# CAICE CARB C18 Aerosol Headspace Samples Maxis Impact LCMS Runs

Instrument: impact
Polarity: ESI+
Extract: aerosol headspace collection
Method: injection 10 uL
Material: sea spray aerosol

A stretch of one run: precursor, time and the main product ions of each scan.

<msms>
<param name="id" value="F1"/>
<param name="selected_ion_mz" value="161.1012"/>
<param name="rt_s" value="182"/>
<mzs>147.010 146.080 146.025 145.077 145.005 144.059 139.001 134.082 133.103 133.070 132.122 132.067 131.059 119.060 118.071 117.066 115.051 112.988 109.097 104.992 98.966 93.945</mzs>
<intensities>12 22 10 30 18 7 8 10 8 12 7 100 80 17 12 9 20 16 10 11 9 9</intensities>
</msms>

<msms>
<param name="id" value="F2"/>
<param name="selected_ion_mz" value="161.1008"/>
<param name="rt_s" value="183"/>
<mzs>153.019 146.081 145.080 145.006 133.096 133.067 132.068 131.060 130.053 130.026 123.076 121.004 119.060 117.064 115.007 110.092 108.895 103.035 102.992 99.978 98.979 94.024</mzs>
<intensities>12 18 34 24 12 16 100 69 9 12 13 8 20 10 8 13 9 11 24 15 10 10</intensities>
</msms>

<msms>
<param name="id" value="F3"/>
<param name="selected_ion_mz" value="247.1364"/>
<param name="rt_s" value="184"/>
<mzs>230.142 229.136 213.113 202.141 201.141 201.100 187.122 183.058 177.090 172.099 155.071 146.080 145.075 139.083 133.076 132.068 131.060 123.081 120.070 119.064 111.079 73.087</mzs>
<intensities>5 100 4 13 61 4 5 6 6 6 5 19 27 6 10 54 25 5 6 8 7 4</intensities>
</msms>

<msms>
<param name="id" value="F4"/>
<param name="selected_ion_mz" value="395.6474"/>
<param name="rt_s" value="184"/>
<mzs>311.098 309.057 301.099 244.025 241.085 236.017 225.043 214.028 211.133 211.094 210.119 210.086 209.116 209.080 207.097 207.041 201.020 197.026 193.081 192.074 191.068 113.077</mzs>
<intensities>6 7 7 6 6 5 6 6 14 11 13 7 57 26 6 6 10 6 7 6 100 6</intensities>
</msms>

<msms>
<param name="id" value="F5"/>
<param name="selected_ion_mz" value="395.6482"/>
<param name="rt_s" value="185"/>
<mzs>393.196 349.030 327.041 312.080 268.074 245.192 240.004 229.080 227.061 215.004 212.135 211.131 211.095 209.118 209.079 198.042 193.081 192.073 191.071 169.086 151.056 149.059</mzs>
<intensities>15 9 10 11 10 12 9 11 9 10 14 63 11 48 38 8 9 18 100 11 8 8</intensities>
</msms>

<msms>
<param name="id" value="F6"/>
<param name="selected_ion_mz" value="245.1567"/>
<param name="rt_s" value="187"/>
<mzs>229.984 204.979 201.142 197.029 187.168 187.125 185.114 181.022 172.105 171.095 171.034 171.000 158.085 154.127 146.084 146.032 145.078 139.118 131.050 123.079 121.104 119.065</mzs>
<intensities>16 13 13 13 14 15 13 13 14 14 14 14 14 15 60 15 100 14 13 14 14 30</intensities>
</msms>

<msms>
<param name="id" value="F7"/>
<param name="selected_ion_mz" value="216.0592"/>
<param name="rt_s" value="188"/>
<mzs>195.995 192.897 191.973 173.960 171.828 170.166 158.077 150.970 149.962 144.045 143.956 142.956 133.957 132.958 132.069 131.977 131.950 131.066 127.063 114.948 95.081 63.925</mzs>
<intensities>11 12 24 10 10 9 9 45 10 11 10 30 15 100 15 10 16 10 9 21 10 12</intensities>
</msms>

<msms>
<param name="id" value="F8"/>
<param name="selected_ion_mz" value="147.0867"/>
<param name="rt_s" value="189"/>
<mzs>133.071 132.069 131.060 119.060 104.048</mzs>
<intensities>11 100 50 12 4</intensities>
</msms>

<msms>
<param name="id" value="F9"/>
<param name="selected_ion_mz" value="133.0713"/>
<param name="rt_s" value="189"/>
<mzs>131.060 129.025 123.069 118.054 105.025 99.099 98.974 93.051 92.049 91.057 90.930 58.943 49.080</mzs>
<intensities>36 31 20 99 30 41 30 49 100 33 46 49 42</intensities>
</msms>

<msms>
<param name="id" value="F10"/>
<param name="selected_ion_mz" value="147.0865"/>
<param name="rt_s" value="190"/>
<mzs>133.072 132.069 131.061 119.061 104.047</mzs>
<intensities>9 100 60 13 4</intensities>
</msms>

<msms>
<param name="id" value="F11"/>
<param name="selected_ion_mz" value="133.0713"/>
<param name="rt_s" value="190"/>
<mzs>131.061 122.875 119.054 118.050 115.063 114.064 113.918 110.096 92.073 92.048 91.042 47.056</mzs>
<intensities>62 30 23 31 21 22 23 24 19 100 25 30</intensities>
</msms>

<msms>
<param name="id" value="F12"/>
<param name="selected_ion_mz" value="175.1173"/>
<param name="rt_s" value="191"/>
<mzs>158.092 157.081 146.085 145.077 133.073 132.068 131.061 119.062 98.976</mzs>
<intensities>6 6 7 19 13 100 51 8 5</intensities>
</msms>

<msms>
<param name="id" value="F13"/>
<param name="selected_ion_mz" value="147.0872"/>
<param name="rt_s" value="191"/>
<mzs>133.072 132.068 131.060 119.060 92.050</mzs>
<intensities>8 100 35 11 4</intensities>
</msms>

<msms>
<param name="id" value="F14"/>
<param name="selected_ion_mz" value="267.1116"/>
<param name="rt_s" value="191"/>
<mzs>250.122 249.112 231.096 206.159 203.106 199.080 197.052 191.067 189.028 186.950 180.992 169.045 167.926 164.018 161.127 161.094 150.983 143.060 138.025 128.080 125.025 75.963</mzs>
<intensities>26 90 39 26 34 28 26 100 27 27 27 52 25 27 28 50 25 31 26 25 25 27</intensities>
</msms>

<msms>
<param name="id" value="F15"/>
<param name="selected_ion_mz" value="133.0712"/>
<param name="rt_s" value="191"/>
<mzs>131.058 127.112 126.130 119.047 118.053 116.980 106.073 102.851 99.966 92.049 91.042 90.960</mzs>
<intensities>66 20 27 20 26 11 21 17 16 100 24 16</intensities>
</msms>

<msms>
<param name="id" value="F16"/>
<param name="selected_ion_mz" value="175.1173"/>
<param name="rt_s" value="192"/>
<mzs>146.082 145.076 133.074 132.068 131.060 119.059 116.989 98.974</mzs>
<intensities>10 9 7 100 41 7 5 11</intensities>
</msms>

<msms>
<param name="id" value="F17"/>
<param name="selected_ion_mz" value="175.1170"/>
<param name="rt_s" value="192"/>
<mzs>145.077 133.072 132.069 131.061 119.061</mzs>
<intensities>20 9 100 26 10</intensities>
</msms>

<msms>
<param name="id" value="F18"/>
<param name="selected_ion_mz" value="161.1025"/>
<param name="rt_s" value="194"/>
<mzs>156.992 146.083 145.077 143.001 136.018 135.090 134.096 133.072 132.069 131.060 131.021 120.056 119.067 111.035 110.939 108.067 105.051 102.864 98.974 86.029 65.935 56.002</mzs>
<intensities>6 13 23 6 8 7 6 31 100 28 8 7 6 6 6 9 8 6 9 7 6 7</intensities>
</msms>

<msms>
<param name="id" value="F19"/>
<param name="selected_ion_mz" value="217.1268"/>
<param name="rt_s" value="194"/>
<mzs>199.122 172.091 163.039 159.095 157.074 150.972 145.078 143.964 142.955 140.963 132.957 131.951 131.062 129.048 120.062 119.060 118.932 118.049 114.945 114.069 99.081 98.974</mzs>
<intensities>8 8 8 12 11 15 8 8 13 10 41 7 27 9 12 100 7 17 14 7 13 25</intensities>
</msms>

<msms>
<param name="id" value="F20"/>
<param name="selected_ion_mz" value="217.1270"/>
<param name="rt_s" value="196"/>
<mzs>191.047 173.968 163.103 142.954 142.073 139.100 132.959 132.069 131.949 131.061 120.064 119.061 118.935 118.049 116.928 114.947 113.946 104.055 99.081 98.976 92.867 90.966</mzs>
<intensities>7 7 7 22 6 9 29 6 19 9 9 100 6 10 8 14 7 7 10 22 7 7</intensities>
</msms>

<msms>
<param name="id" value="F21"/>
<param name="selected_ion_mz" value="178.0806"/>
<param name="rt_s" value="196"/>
<mzs>176.132 161.080 160.076 159.088 146.082 137.077 136.076 135.113 135.070 134.956 134.078 133.073 132.068 131.056 122.963 120.995 120.045 118.067 97.031 94.063 93.057 92.060</mzs>
<intensities>23 10 13 10 7 14 100 8 32 7 6 12 9 7 6 6 23 6 6 34 6 6</intensities>
</msms>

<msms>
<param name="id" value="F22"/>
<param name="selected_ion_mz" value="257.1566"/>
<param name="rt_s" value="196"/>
<mzs>199.123 197.104 191.973 188.128 187.125 186.116 185.111 173.961 171.091 170.086 169.078 167.861 159.092 145.080 142.953 133.078 132.961 132.067 131.948 131.060 116.982 98.973</mzs>
<intensities>38 18 18 14 45 15 13 14 11 15 10 11 15 27 15 27 65 100 14 74 12 20</intensities>
</msms>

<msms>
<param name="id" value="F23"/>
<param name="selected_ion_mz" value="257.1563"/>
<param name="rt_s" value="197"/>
<mzs>199.123 191.969 187.124 183.091 173.965 173.104 170.083 162.015 156.073 155.039 150.974 145.074 142.953 133.962 133.075 132.958 132.069 131.949 131.060 111.081 104.870 98.974</mzs>
<intensities>51 27 43 19 49 20 41 21 18 17 27 30 42 27 25 100 63 29 35 27 19 63</intensities>
</msms>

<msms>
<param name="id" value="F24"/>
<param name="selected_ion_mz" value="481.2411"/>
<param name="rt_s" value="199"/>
<mzs>479.238 479.176 350.116 280.051 277.165 267.125 267.051 266.888 263.104 253.128 241.093 233.071 214.022 200.038 195.022 187.059 173.011 152.085 141.044 126.964 123.993 99.047</mzs>
<intensities>57 60 61 59 55 100 54 56 65 98 55 54 63 68 67 62 58 56 56 60 56 63</intensities>
</msms>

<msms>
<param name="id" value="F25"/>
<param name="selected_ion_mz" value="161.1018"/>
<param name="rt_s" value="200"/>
<mzs>156.036 147.099 146.079 145.078 143.018 137.027 133.081 132.069 131.063 130.998 127.018 125.056 124.998 119.060 119.006 118.047 117.085 117.062 100.077 98.972 91.053 75.989</mzs>
<intensities>11 9 18 34 10 11 11 100 17 10 11 11 10 9 13 9 10 13 11 14 9 10</intensities>
</msms>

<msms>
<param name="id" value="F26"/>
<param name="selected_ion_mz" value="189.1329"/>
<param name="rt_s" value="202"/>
<mzs>173.106 159.094 146.081 145.075 133.073 132.069 131.061 119.063</mzs>
<intensities>5 5 7 19 22 100 27 4</intensities>
</msms>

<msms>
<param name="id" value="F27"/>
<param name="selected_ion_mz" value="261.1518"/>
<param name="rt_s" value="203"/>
<mzs>244.153 243.151 216.158 215.155 146.082 145.076 133.074 132.068 131.060 98.974</mzs>
<intensities>22 100 12 61 8 33 10 62 20 4</intensities>
</msms>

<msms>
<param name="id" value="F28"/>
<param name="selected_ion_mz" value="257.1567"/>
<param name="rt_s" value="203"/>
<mzs>243.152 240.165 239.153 215.157 200.125 199.124 187.125 185.108 173.960 172.101 171.095 170.081 146.082 145.077 133.074 132.959 132.068 131.061 119.059 114.945 108.085 98.974</mzs>
<intensities>10 6 11 8 9 30 28 8 11 12 10 13 12 25 20 17 100 76 7 6 6 11</intensities>
</msms>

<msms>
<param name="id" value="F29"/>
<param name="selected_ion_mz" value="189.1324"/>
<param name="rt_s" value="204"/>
<mzs>177.007 175.033 165.025 159.093 150.092 149.083 148.850 146.090 145.076 144.047 143.084 142.961 134.059 132.957 132.068 131.953 131.060 115.005 114.943 111.081 108.081 106.063</mzs>
<intensities>15 13 13 16 17 25 17 13 22 16 14 23 21 19 100 15 34 13 13 13 15 16</intensities>
</msms>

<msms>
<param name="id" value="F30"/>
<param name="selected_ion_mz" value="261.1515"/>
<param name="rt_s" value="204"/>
<mzs>244.154 243.150 217.156 216.159 215.154 201.139 173.108 172.098 159.091 145.075 133.073 132.069 131.058 98.974</mzs>
<intensities>21 100 5 11 60 4 7 5 5 28 11 62 16 7</intensities>
</msms>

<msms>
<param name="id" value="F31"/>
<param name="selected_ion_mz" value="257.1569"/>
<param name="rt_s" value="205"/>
<mzs>243.147 215.158 199.127 191.971 187.124 173.961 172.103 159.100 157.140 156.137 150.969 149.092 146.081 145.077 142.954 133.075 132.958 132.069 131.958 131.060 114.947 98.974</mzs>
<intensities>20 16 59 21 21 18 15 16 15 46 25 14 15 46 29 28 37 78 15 100 19 21</intensities>
</msms>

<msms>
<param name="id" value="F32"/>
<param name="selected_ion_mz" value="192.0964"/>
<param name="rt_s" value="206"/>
<mzs>174.092 151.096 150.092 149.085 148.076 135.064 134.060 108.081 107.072 106.065</mzs>
<intensities>10 8 100 55 4 9 70 34 29 19</intensities>
</msms>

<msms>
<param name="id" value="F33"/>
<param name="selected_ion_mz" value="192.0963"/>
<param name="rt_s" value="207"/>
<mzs>174.092 151.095 150.091 149.085 148.076 135.062 134.060 132.081 108.080 107.072 106.065</mzs>
<intensities>10 6 100 57 5 5 68 9 34 29 22</intensities>
</msms>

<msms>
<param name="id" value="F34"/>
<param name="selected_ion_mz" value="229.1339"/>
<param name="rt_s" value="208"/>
<mzs>209.045 193.081 187.083 185.068 183.093 182.090 180.065 172.065 169.078 159.086 159.036 158.084 156.081 149.115 132.074 123.080 121.105 119.057 115.039 109.064 105.078 95.022</mzs>
<intensities>41 43 57 74 62 41 40 39 100 59 38 67 56 45 49 50 41 41 38 55 39 41</intensities>
</msms>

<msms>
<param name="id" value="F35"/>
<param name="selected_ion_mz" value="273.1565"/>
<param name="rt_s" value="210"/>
<mzs>271.175 257.168 230.178 229.173 213.134 202.153 199.133 191.973 191.026 185.973 185.079 176.077 151.113 149.056 146.087 145.075 142.956 139.034 133.077 132.957 131.059 105.072</mzs>
<intensities>25 100 22 28 22 21 27 84 21 26 22 20 26 21 31 37 26 20 60 30 27 21</intensities>
</msms>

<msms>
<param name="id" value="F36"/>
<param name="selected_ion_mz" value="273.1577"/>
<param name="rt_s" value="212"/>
<mzs>271.177 199.086 197.110 191.976 173.074 171.092 165.099 160.096 159.058 154.080 153.089 147.084 146.082 145.083 140.963 132.958 131.056 125.096 119.060 114.945 98.970 90.060</mzs>
<intensities>100 48 40 51 52 44 45 39 53 37 46 55 80 57 42 45 42 57 71 42 41 38</intensities>
</msms>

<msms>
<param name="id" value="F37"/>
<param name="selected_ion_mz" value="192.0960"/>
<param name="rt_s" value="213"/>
<mzs>190.145 174.089 165.102 150.091 149.086 147.118 138.170 135.068 134.060 133.062 133.019 132.072 130.968 130.060 115.961 109.076 108.078 107.075 106.062 92.056 88.948 65.019</mzs>
<intensities>15 35 16 87 40 14 16 17 100 15 16 14 14 14 15 14 21 27 23 15 18 14</intensities>
</msms>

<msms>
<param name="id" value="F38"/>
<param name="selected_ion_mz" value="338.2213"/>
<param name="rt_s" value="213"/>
<mzs>336.224 274.972 266.144 239.130 236.954 229.046 213.057 206.002 181.111 171.140 169.097 165.089 162.098 159.031 156.056 150.071 142.092 141.119 133.074 129.077 113.115 112.111</mzs>
<intensities>11 19 12 18 11 12 14 16 10 12 12 11 10 10 13 11 11 12 21 10 24 100</intensities>
</msms>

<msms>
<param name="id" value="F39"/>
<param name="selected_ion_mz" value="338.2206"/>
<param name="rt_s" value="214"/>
<mzs>321.143 265.111 263.094 234.086 222.993 185.028 176.016 170.009 165.087 161.021 159.089 157.037 155.042 142.951 141.113 135.086 133.071 121.030 113.113 112.111 104.950 100.990</mzs>
<intensities>19 14 24 14 16 20 15 15 24 14 13 13 13 13 38 13 14 16 21 100 13 13</intensities>
</msms>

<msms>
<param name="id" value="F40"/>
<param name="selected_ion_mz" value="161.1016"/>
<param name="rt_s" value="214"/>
<mzs>159.093 153.991 146.092 145.080 137.022 133.074 133.034 132.967 132.068 131.061 128.991 120.048 118.080 115.926 115.057 112.990 112.035 108.877 104.053 95.958 88.993 83.082</mzs>
<intensities>13 10 10 49 10 14 11 14 100 24 13 23 12 9 9 9 10 11 12 11 10 12</intensities>
</msms>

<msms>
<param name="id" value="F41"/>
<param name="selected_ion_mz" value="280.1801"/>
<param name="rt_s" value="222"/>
<mzs>182.093 181.087 163.077 136.081 135.081 111.079 111.043 109.066 107.052 100.113 98.971</mzs>
<intensities>10 80 13 19 100 7 32 20 4 12 5</intensities>
</msms>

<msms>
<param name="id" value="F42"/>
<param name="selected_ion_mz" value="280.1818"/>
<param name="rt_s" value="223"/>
<mzs>280.181 182.093 181.088 165.093 163.074 155.109 153.093 136.085 135.081 112.047 111.043 109.065 100.111</mzs>
<intensities>5 12 100 6 15 6 5 6 85 4 34 21 11</intensities>
</msms>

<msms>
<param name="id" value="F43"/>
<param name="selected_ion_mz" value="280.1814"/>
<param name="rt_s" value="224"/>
<mzs>223.093 196.903 182.093 181.089 165.096 163.073 155.107 153.092 147.082 137.093 136.080 135.082 131.059 123.075 112.053 111.073 111.044 110.068 109.066 109.016 105.069 97.061</mzs>
<intensities>9 10 24 100 14 25 19 13 14 14 21 100 14 12 11 13 55 12 32 12 13 22</intensities>
</msms>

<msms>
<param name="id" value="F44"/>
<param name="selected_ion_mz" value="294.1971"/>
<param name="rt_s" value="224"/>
<mzs>274.178 212.063 195.100 191.966 190.019 181.102 171.969 168.931 152.045 149.103 148.080 145.024 144.121 143.113 136.085 135.082 129.052 125.064 123.080 121.097 107.091 100.107</mzs>
<intensities>7 7 33 9 8 8 9 7 8 22 7 8 8 8 22 100 9 11 11 7 7 7</intensities>
</msms>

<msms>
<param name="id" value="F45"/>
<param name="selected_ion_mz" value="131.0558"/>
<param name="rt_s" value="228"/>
<mzs>128.065 126.050 118.052 110.057 105.051 104.065 104.044 103.051 92.050 88.995 75.016 67.972 58.073 57.974</mzs>
<intensities>31 22 36 21 30 20 29 24 100 34 27 21 29 19</intensities>
</msms>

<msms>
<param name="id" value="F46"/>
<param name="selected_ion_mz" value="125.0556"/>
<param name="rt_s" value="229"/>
<mzs>123.076 120.085 119.076 119.053 118.053 117.864 117.048 114.139 111.010 106.063 105.060 104.050 103.053 99.091 91.043 49.007</mzs>
<intensities>9 12 17 30 100 8 25 8 16 14 11 37 12 9 28 12</intensities>
</msms>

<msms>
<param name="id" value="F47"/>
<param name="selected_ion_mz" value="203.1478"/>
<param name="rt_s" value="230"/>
<mzs>199.022 196.056 193.033 170.097 162.035 160.086 156.074 151.037 151.018 146.076 145.074 134.011 133.074 132.069 131.061 123.082 121.975 121.116 119.061 104.000 91.054 52.908</mzs>
<intensities>9 10 11 10 10 13 10 9 10 10 39 10 48 100 19 9 9 10 17 10 11 9</intensities>
</msms>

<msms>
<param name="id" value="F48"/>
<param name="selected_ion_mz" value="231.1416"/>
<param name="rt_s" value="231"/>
<mzs>213.066 191.970 176.190 165.128 161.044 159.085 155.111 151.049 149.100 147.113 147.089 145.087 139.013 138.102 134.102 129.030 123.081 119.059 113.093 100.101 95.086 87.936</mzs>
<intensities>45 36 34 38 43 54 34 49 36 36 38 39 40 46 34 42 100 98 39 36 54 34</intensities>
</msms>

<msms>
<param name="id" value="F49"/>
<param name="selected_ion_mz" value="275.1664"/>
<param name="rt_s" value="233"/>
<mzs>244.154 243.151 216.159 215.156 146.082 145.076 133.073 132.068 131.061</mzs>
<intensities>16 100 8 42 5 16 6 33 9</intensities>
</msms>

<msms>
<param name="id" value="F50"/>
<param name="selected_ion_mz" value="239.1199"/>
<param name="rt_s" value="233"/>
<mzs>239.120 226.080 192.986 182.967 181.048 176.081 167.037 163.119 158.971 147.113 142.099 135.099 135.079 124.084 123.080 121.106 119.088 119.036 114.056 111.038 109.061 98.973</mzs>
<intensities>15 15 14 18 13 14 15 14 15 13 13 19 21 13 18 16 31 13 15 33 21 100</intensities>
</msms>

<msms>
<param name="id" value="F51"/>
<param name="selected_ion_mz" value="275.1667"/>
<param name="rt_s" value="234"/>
<mzs>244.153 243.151 216.160 215.156 145.075 133.073 132.068 131.060</mzs>
<intensities>14 100 6 33 18 6 35 8</intensities>
</msms>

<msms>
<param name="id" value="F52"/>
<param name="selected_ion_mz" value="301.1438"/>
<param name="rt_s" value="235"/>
<mzs>285.187 284.198 284.146 283.144 274.162 273.161 245.073 227.060 225.105 215.116 215.015 181.084 171.143 170.099 155.116 141.001 139.110 134.079 123.081 119.058 98.972 97.064</mzs>
<intensities>23 17 18 25 20 100 32 23 52 65 16 17 17 18 16 17 20 17 25 23 21 27</intensities>
</msms>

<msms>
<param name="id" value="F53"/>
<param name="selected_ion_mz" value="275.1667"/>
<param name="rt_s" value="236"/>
<mzs>244.154 243.151 233.072 223.096 216.160 215.155 191.976 178.014 159.091 145.077 142.955 133.070 132.960 132.069 131.060</mzs>
<intensities>16 100 5 6 7 43 4 4 5 24 6 5 9 23 12</intensities>
</msms>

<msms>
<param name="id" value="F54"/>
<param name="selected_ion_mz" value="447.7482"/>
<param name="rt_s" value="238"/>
<mzs>359.183 305.159 304.107 279.163 270.791 265.156 262.011 261.066 221.139 203.059 188.104 179.125 166.089 155.094 152.065 151.118 146.092 145.109 144.079 133.086 124.078 122.074</mzs>
<intensities>22 25 20 25 20 30 19 24 23 32 31 19 36 19 19 20 19 22 73 100 33 19</intensities>
</msms>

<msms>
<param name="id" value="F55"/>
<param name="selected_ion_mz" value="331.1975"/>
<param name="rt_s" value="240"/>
<mzs>329.183 301.695 225.026 221.088 221.061 188.064 187.060 185.048 176.955 169.022 153.057 149.061 149.025 141.116 133.077 123.086 120.056 119.065 112.091 109.976 98.972 88.980</mzs>
<intensities>71 38 39 39 57 42 41 59 40 39 39 41 39 61 100 70 39 66 44 46 57 37</intensities>
</msms>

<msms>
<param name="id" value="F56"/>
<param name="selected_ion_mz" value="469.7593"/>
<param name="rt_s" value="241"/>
<mzs>469.761 357.679 261.130 240.133 240.111 234.110 233.058 229.078 227.103 221.142 180.132 177.109 175.096 166.088 161.067 155.094 144.077 133.088 124.083 117.105 102.071 71.093</mzs>
<intensities>58 20 27 19 19 19 21 28 23 73 19 100 24 61 19 19 96 83 35 19 31 22</intensities>
</msms>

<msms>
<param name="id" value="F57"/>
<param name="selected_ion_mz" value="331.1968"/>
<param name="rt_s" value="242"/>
<mzs>329.194 313.161 289.044 273.175 232.206 232.066 226.149 226.119 217.070 209.051 188.908 187.091 178.019 170.055 169.078 151.017 147.097 141.110 139.076 133.077 131.057 127.014</mzs>
<intensities>100 32 33 47 38 34 34 33 36 64 32 55 38 32 35 36 36 47 35 50 35 33</intensities>
</msms>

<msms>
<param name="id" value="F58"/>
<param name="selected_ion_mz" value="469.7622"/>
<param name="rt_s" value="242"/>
<mzs>437.224 391.190 331.177 314.907 284.098 281.183 262.143 225.107 221.137 188.018 177.117 177.007 166.087 163.084 158.092 151.088 146.095 144.077 133.087 124.077 112.994 102.073</mzs>
<intensities>24 24 24 24 25 28 27 54 57 25 46 26 30 26 24 23 28 41 100 26 26 24</intensities>
</msms>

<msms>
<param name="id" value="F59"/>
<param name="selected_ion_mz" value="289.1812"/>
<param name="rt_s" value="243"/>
<mzs>287.210 285.945 271.224 270.225 259.177 258.167 257.166 243.191 229.174 227.155 203.100 168.935 167.921 159.094 156.111 147.089 146.109 146.085 135.081 125.056 100.105 95.084</mzs>
<intensities>29 11 10 10 23 12 100 14 21 11 10 12 17 21 11 32 17 39 13 10 10 10</intensities>
</msms>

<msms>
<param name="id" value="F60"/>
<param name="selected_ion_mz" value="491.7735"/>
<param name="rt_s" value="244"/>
<mzs>392.131 321.144 317.130 285.068 267.112 260.960 251.124 241.072 238.033 235.075 210.116 196.059 188.101 183.093 177.112 175.125 144.083 134.089 133.085 122.069 112.047 111.073</mzs>
<intensities>34 31 30 36 44 31 36 38 31 34 30 32 31 30 73 29 31 30 100 30 31 32</intensities>
</msms>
